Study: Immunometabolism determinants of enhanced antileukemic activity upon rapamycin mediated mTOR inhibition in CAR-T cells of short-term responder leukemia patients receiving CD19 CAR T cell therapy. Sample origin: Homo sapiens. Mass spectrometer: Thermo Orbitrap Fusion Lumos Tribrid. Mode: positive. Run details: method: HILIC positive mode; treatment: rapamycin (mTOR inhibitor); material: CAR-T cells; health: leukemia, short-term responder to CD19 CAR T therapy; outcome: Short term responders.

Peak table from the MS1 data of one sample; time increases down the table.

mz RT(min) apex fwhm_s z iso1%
121.966 6.43 1.4e6 10 - -
150.112 6.43 1.2e5 46 - -
256.176 6.44 1.3e5 43 - -
100.076 6.47 6.7e5 9 - -
140.002 6.47 1.2e5 17 - -
120.081 6.48 8.8e5 18 - -
102.131 6.48 4.8e5 13 - -
102.123 6.48 1.9e5 7 - -
195.138 6.48 1.5e5 41 - -
270.243 6.49 1.2e5 68 - -
731.541 6.49 1.2e5 20 - -
230.004 6.50 1.6e5 4 - -
113.060 6.50 1.4e5 46 - -
81.045 6.51 7.8e5 3 - -
75.100 6.51 8.2e5 5 - -
102.131 6.51 5.6e5 17 - -
429.089 6.51 1.4e5 17 - -
90.055 6.53 7.6e5 7 - -
118.123 6.54 4.7e5 32 - -
732.610 6.54 1.6e5 51 - -
139.050 6.54 1.3e5 80 - -
120.081 6.55 1.0e6 4 - -
81.045 6.55 6.8e5 6 - -
318.191 6.55 1.2e5 71 - -
208.999 6.56 1.6e5 51 - -
169.097 6.56 1.2e5 47 - -
112.059 6.57 1.3e5 34 - -
200.201 6.58 1.2e5 15 - -
290.160 6.61 1.9e5 16 - -
72.081 6.61 1.5e5 15 - -
123.092 6.61 1.3e5 84 - -
152.071 6.62 1.3e5 43 - -
81.045 6.63 7.1e5 4 - -
102.131 6.63 6.6e5 9 - -
144.989 6.63 3.1e5 17 - -
115.075 6.63 1.7e5 24 - -
120.081 6.64 1.2e6 5 - -
121.966 6.64 1.2e6 5 - -
716.522 6.65 7.6e5 23 1 44
100.076 6.65 6.7e5 31 - -
577.519 6.65 5.7e5 18 1 47
270.145 6.65 1.9e5 34 - -
179.107 6.65 1.2e5 24 - -
88.112 6.66 3.6e5 20 - -
102.123 6.66 2.5e5 9 - -
238.192 6.66 1.5e5 5 - -
575.503 6.66 1.5e5 10 - -
96.044 6.66 1.1e5 41 - -
136.062 6.67 6.0e5 30 - -
123.964 6.67 4.9e5 31 - -
165.983 6.68 1.4e5 64 - -
131.162 6.70 2.2e5 80 - -
81.045 6.71 6.9e5 8 - -
161.064 6.71 2.7e5 51 - -
247.094 6.71 1.7e5 102 - -
704.522 6.71 1.4e5 26 - -
432.238 6.71 1.3e5 9 - -
120.081 6.72 1.4e6 5 - -
731.606 6.72 3.0e5 54 - -
84.044 6.72 1.8e5 55 - -
118.123 6.74 1.0e6 11 - -
468.389 6.74 1.2e5 45 - -
163.123 6.75 1.7e5 44 - -
293.223 6.75 1.2e5 54 - -
102.133 6.76 4.0e5 3 - -
211.993 6.76 2.8e5 50 - -
717.590 6.76 1.5e5 36 - -
336.202 6.76 1.5e5 49 - -
101.060 6.76 1.4e5 79 - -
570.457 6.76 1.3e5 32 - -
334.186 6.76 1.2e5 23 - -
184.108 6.76 1.1e5 29 - -
364.142 6.77 2.5e5 49 - -
121.966 6.78 1.2e6 13 - -
105.953 6.78 4.4e5 9 - -
87.092 6.79 3.0e5 45 - -
118.123 6.80 1.4e6 3 - -
690.506 6.81 4.4e5 24 - -
153.091 6.81 1.4e5 20 - -
692.518 6.81 1.4e5 11 - -
139.123 6.82 7.5e5 6 - -
254.024 6.82 1.5e5 8 - -
81.045 6.83 7.2e5 3 - -
102.055 6.83 2.9e5 62 - -
147.092 6.83 1.6e5 18 - -
205.170 6.83 1.3e5 47 - -
522.597 6.83 1.2e5 25 - -
168.983 6.84 1.8e5 58 - -
312.156 6.84 1.4e5 39 - -
180.102 6.84 1.4e5 33 - -
496.421 6.87 1.4e5 36 - -
128.071 6.87 1.3e5 27 - -
196.126 6.87 1.2e5 48 - -
736.542 6.87 1.2e5 37 - -
242.284 6.88 1.6e5 58 - -
131.118 6.88 1.4e5 10 - -
154.086 6.88 1.2e5 40 - -
139.123 6.89 8.0e5 4 - -
253.118 6.89 1.3e5 45 - -
228.020 6.90 9.6e5 108 - -
113.046 6.90 3.5e5 71 - -
337.143 6.90 2.2e5 25 - -
549.487 6.90 1.3e5 13 - -
230.140 6.91 3.8e5 82 - -
691.510 6.91 1.9e5 18 - -
117.066 6.91 1.7e5 36 - -
146.045 6.91 1.4e5 25 - -
242.175 6.91 1.3e5 6 - -
193.006 6.91 1.2e5 48 - -
290.106 6.91 1.2e5 67 - -
97.076 6.92 6.3e5 51 - -
550.629 6.92 5.1e5 316 1 39
121.966 6.93 1.0e6 5 - -
164.057 6.93 2.0e5 19 - -
284.331 6.93 1.3e5 49 - -
248.170 6.93 1.3e5 24 - -
105.066 6.94 6.9e5 2 - -
87.055 6.94 6.1e5 2 - -
212.128 6.94 1.4e5 59 - -
147.055 6.94 1.3e5 49 - -
178.071 6.95 1.4e6 51 - -
166.072 6.95 2.4e5 15 - -
100.039 6.95 1.9e5 20 - -
154.061 6.95 1.6e5 53 - -
127.050 6.95 1.4e5 13 - -
180.150 6.95 1.2e5 20 - -
141.066 6.96 2.8e5 24 - -
346.132 6.96 1.9e5 24 - -
127.087 6.97 6.9e5 18 - -
137.107 6.97 4.8e5 27 - -
143.082 6.97 1.5e5 35 - -
94.065 6.97 1.3e5 43 - -
88.051 6.98 1.0e6 2 - -
101.107 6.98 5.1e5 29 - -
110.021 6.98 1.2e5 19 - -
75.100 6.99 7.6e5 5 - -
102.131 6.99 4.1e5 15 - -
121.084 6.99 3.2e5 20 - -
99.092 6.99 1.6e5 15 - -
186.160 6.99 1.5e5 12 - -
97.028 6.99 1.2e5 21 - -
129.102 7.00 9.8e5 9 - -
813.683 7.00 5.7e5 28 1 59
110.060 7.00 1.3e5 26 - -
202.217 7.01 9.2e5 312 1 18
81.045 7.01 7.1e5 4 - -
102.131 7.01 4.5e5 17 - -
125.023 7.01 1.4e5 27 - -
106.065 7.01 1.2e5 4 - -
247.167 7.02 1.1e6 29 - -
73.076 7.02 5.9e5 7 - -
224.176 7.02 2.1e5 34 - -
78.175 7.02 1.5e5 28 - -
105.070 7.02 1.3e5 11 - -
129.102 7.03 1.2e6 9 - -
88.076 7.03 7.0e5 6 - -
701.559 7.03 3.8e5 26 - -
145.097 7.03 3.4e5 23 - -
103.125 7.03 1.9e5 50 - -
610.185 7.03 1.2e5 7 - -
150.113 7.03 1.2e5 10 - -
74.099 7.04 2.3e5 14 - -
85.028 7.04 1.9e5 19 - -
186.993 7.04 1.8e5 34 - -
117.102 7.04 1.3e5 6 - -
90.091 7.05 2.4e5 9 - -
134.096 7.05 1.6e5 26 - -
205.004 7.05 1.5e5 30 - -
480.345 7.05 1.3e5 8 - -
85.076 7.05 1.2e5 22 - -
681.484 7.06 1.3e5 23 - -
88.076 7.07 1.0e6 6 - -
136.095 7.07 8.4e5 5 - -
115.087 7.07 6.7e5 8 - -
196.144 7.07 3.3e5 28 - -
546.488 7.07 1.9e5 6 1 42
86.096 7.08 9.0e5 4 - -
139.123 7.08 7.6e5 18 - -
170.129 7.08 4.6e5 6 - -
182.165 7.08 4.2e5 20 - -
332.331 7.08 4.1e5 80 - -
106.065 7.08 2.2e5 6 - -
75.055 7.08 2.1e5 11 - -
226.108 7.08 1.2e5 5 - -
103.087 7.08 1.2e5 4 - -
197.165 7.09 1.7e5 13 - -
262.192 7.09 1.4e5 22 - -
401.207 7.09 1.3e5 9 - -
156.113 7.10 7.0e5 45 1 10
232.998 7.12 4.2e5 28 - -
102.132 7.12 3.2e5 17 - -
136.095 7.13 9.9e5 4 - -
103.134 7.13 1.2e5 14 - -
236.176 7.15 1.2e5 25 - -
312.363 7.16 1.3e5 49 - -
304.300 7.16 1.2e5 79 - -
102.135 7.18 1.3e5 10 - -
140.002 7.19 1.1e6 6 - -
368.425 7.19 2.2e5 64 - -
120.081 7.21 9.3e5 7 - -
432.280 7.21 1.2e5 55 - -
136.095 7.22 1.2e6 6 1 9
139.988 7.23 4.7e5 9 - -
722.510 7.23 3.2e5 84 - -
725.557 7.23 1.5e5 27 - -
702.562 7.24 1.5e5 8 - -
229.020 7.24 1.3e5 30 - -
181.979 7.24 1.2e5 29 - -
122.096 7.26 1.5e6 8 - -
689.559 7.26 3.0e5 6 1 41
124.087 7.28 1.1e6 4 - -
88.076 7.28 5.3e5 4 - -
256.300 7.29 4.9e5 66 1 20
241.097 7.29 2.1e5 42 - -
675.543 7.29 6.5e5 12 1 44
88.051 7.30 8.7e5 2 - -
139.123 7.30 6.0e5 34 - -
119.126 7.31 7.1e5 18 - -
502.293 7.31 1.3e5 16 - -
333.335 7.31 1.2e5 47 - -
86.096 7.32 1.5e6 29 1 7
155.974 7.32 1.2e5 38 - -
86.060 7.33 5.6e5 3 - -
214.988 7.33 4.9e5 39 - -
537.879 7.33 1.4e5 17 - -
443.305 7.33 1.4e5 25 - -
524.371 7.34 5.9e5 54 1 34
721.506 7.34 5.7e5 85 - -
100.112 7.35 3.3e5 100 - -
102.132 7.35 2.1e5 17 - -
286.073 7.35 2.0e5 32 - -
154.977 7.35 1.1e5 32 - -
163.968 7.36 8.3e5 31 - -
111.055 7.36 3.8e5 19 - -
167.964 7.36 3.1e5 27 - -
208.991 7.36 2.8e5 21 - -
235.238 7.36 1.8e5 42 - -
204.995 7.37 7.0e5 30 - -
165.965 7.37 5.4e5 28 - -
206.992 7.37 4.1e5 28 - -
158.012 7.37 4.0e5 77 - -
154.005 7.37 1.5e5 46 - -
180.109 7.37 1.3e5 37 - -
119.126 7.38 6.7e5 4 - -
202.014 7.38 1.2e5 3 - -
202.994 7.39 2.6e5 38 - -
199.999 7.39 1.8e5 24 - -
183.062 7.39 1.2e5 28 - -
122.096 7.40 1.0e6 7 - -
86.060 7.40 5.0e5 13 - -
159.970 7.40 2.5e5 37 - -
175.985 7.40 1.9e5 30 - -
103.131 7.41 1.1e6 4 1 4
136.095 7.41 4.1e5 5 - -
162.969 7.41 3.1e5 35 - -
122.081 7.41 2.5e5 94 - -
102.133 7.41 1.6e5 5 - -
157.975 7.42 6.4e5 37 - -
202.000 7.43 2.2e5 19 - -
203.971 7.43 1.7e5 29 - -
164.967 7.43 1.6e5 42 - -
237.047 7.44 1.9e5 33 - -
184.003 7.45 4.4e5 46 - -
203.996 7.45 2.2e5 32 - -
175.029 7.45 2.0e5 36 - -
139.988 7.46 8.4e5 25 - -
187.225 7.46 3.1e5 49 - -
238.049 7.48 3.4e5 35 - -
141.983 7.48 3.3e5 32 - -
234.058 7.48 1.9e5 35 - -
241.204 7.49 7.0e5 20 - -
218.023 7.49 2.5e5 47 - -
240.047 7.49 1.6e5 34 - -
165.051 7.50 5.4e5 44 - -
173.033 7.50 5.1e5 37 - -
117.113 7.50 2.7e5 22 - -
214.060 7.50 2.5e5 32 - -
235.050 7.51 1.2e6 37 - -
216.028 7.51 5.9e5 60 - -
201.976 7.52 4.3e5 34 - -
481.400 7.52 3.2e5 21 - -
241.705 7.52 2.1e5 21 - -
204.020 7.52 1.6e5 51 - -
457.304 7.53 1.5e5 35 - -
162.009 7.54 1.4e6 74 1 5
197.033 7.54 2.0e5 32 - -
119.126 7.55 6.2e5 7 - -
200.023 7.55 3.5e5 80 - -
156.007 7.55 3.3e5 35 - -
175.001 7.55 2.8e5 57 - -
158.002 7.55 1.4e5 34 - -
291.108 7.57 2.4e5 34 - -
95.060 7.58 4.2e5 10 - -
522.355 7.58 2.5e5 42 - -
86.096 7.61 1.3e6 7 - -
81.045 7.61 8.1e5 36 1 6
122.096 7.61 5.9e5 13 - -
759.564 7.62 1.4e5 9 - -
176.997 7.62 1.3e5 42 - -
487.014 7.64 1.5e5 50 - -
496.340 7.65 5.0e5 38 - -
139.988 7.67 5.6e5 24 - -
81.045 7.68 7.2e5 2 - -
157.170 7.69 2.8e5 46 - -
497.343 7.72 1.5e5 23 - -
261.078 7.73 3.4e5 93 - -
81.045 7.74 7.5e5 4 - -
182.032 7.76 1.5e5 50 - -
426.358 7.76 1.2e5 5 - -
277.191 7.77 3.6e5 47 - -
81.045 7.78 7.6e5 4 - -
117.113 7.78 2.5e5 26 - -
95.060 7.80 3.6e5 14 - -
300.278 7.84 1.2e5 6 - -
81.045 7.85 7.9e5 6 - -
119.126 7.86 5.4e5 9 - -
119.126 7.88 4.8e5 2 - -
400.342 7.88 1.8e5 5 1 31
92.037 7.89 3.8e5 19 - -
119.126 7.94 5.5e5 5 - -
120.081 7.94 3.4e5 14 - -
530.288 7.95 2.0e5 4 1 32
86.096 7.96 1.2e6 17 - -
81.045 7.96 7.2e5 3 - -
146.165 7.96 2.7e5 48 - -
811.668 7.97 7.6e5 5 1 53
122.096 7.97 3.9e5 15 - -
94.136 7.97 3.3e5 15 - -
871.736 7.97 1.3e5 5 1 53
835.666 7.97 1.2e5 6 1 54
706.593 7.98 1.3e6 4 1 22
787.667 7.98 5.7e5 5 1 43
799.668 7.98 4.6e5 4 1 49
75.100 7.98 3.3e5 18 - -
123.080 7.98 1.5e5 11 - -
426.320 7.98 1.2e5 6 - -
785.652 7.99 6.8e5 4 1 44
504.041 8.00 1.5e5 57 - -
86.096 8.01 1.2e6 6 - -
101.107 8.01 3.5e5 7 - -
759.636 8.01 3.2e5 3 1 62
677.559 8.01 2.4e5 4 1 50
862.624 8.01 2.4e5 4 1 56
520.509 8.01 2.0e5 4 1 34
757.621 8.01 1.7e5 3 1 65
94.136 8.02 5.1e5 3 - -
125.107 8.04 7.2e5 15 - -
729.590 8.04 4.2e5 4 1 46
101.071 8.04 1.6e5 32 - -
196.181 8.04 1.4e5 24 - -
81.045 8.05 7.6e5 10 - -
717.590 8.05 6.6e5 4 1 48
124.087 8.05 5.4e5 7 - -
120.982 8.05 1.3e5 59 - -
78.175 8.06 9.8e5 3 - -
725.556 8.06 6.4e5 5 1 44
95.060 8.06 3.8e5 22 - -
92.037 8.06 3.6e5 20 - -
240.232 8.06 1.2e5 14 - -
184.073 8.07 1.5e6 4 1 6
761.627 8.07 8.8e5 3 1 48
94.136 8.07 7.2e5 5 - -
78.176 8.07 4.2e5 3 - -
78.286 8.07 3.8e5 3 - -
98.984 8.07 2.4e5 5 - -
125.000 8.07 1.9e5 4 - -
78.288 8.07 1.6e5 3 - -
123.080 8.07 1.3e5 8 - -
436.355 8.07 1.2e5 3 - -
689.559 8.08 1.1e6 4 1 43
101.107 8.08 3.8e5 5 - -
371.264 8.08 3.2e5 3 2 41
508.376 8.08 2.2e5 5 1 27
343.295 8.08 1.9e5 18 - -
473.264 8.08 1.9e5 85 - -
434.340 8.08 1.5e5 5 - -
301.009 8.09 3.1e5 52 - -
124.087 8.13 4.8e5 7 - -
115.123 8.13 3.0e5 23 - -
134.118 8.13 1.6e5 17 - -
544.340 8.16 1.6e5 4 1 31
88.087 8.17 1.1e5 5 - -
119.126 8.18 5.3e5 14 - -
494.360 8.18 1.8e5 4 1 31
480.345 8.18 1.6e5 6 1 35
112.051 8.19 1.2e5 11 - -
130.159 8.20 6.4e5 6 - -
115.123 8.20 2.9e5 14 - -
235.238 8.20 1.4e5 14 - -
101.107 8.21 3.8e5 6 - -
86.096 8.23 1.3e6 17 - -
238.098 8.23 1.3e5 22 - -
250.086 8.23 1.2e5 33 - -
122.096 8.24 3.5e5 41 - -
299.010 8.24 3.5e5 48 - -
267.968 8.24 2.7e5 25 - -
75.100 8.27 3.6e5 5 - -
544.339 8.27 1.4e5 4 1 34
81.045 8.28 7.1e5 11 - -
243.112 8.28 6.4e5 11 - -
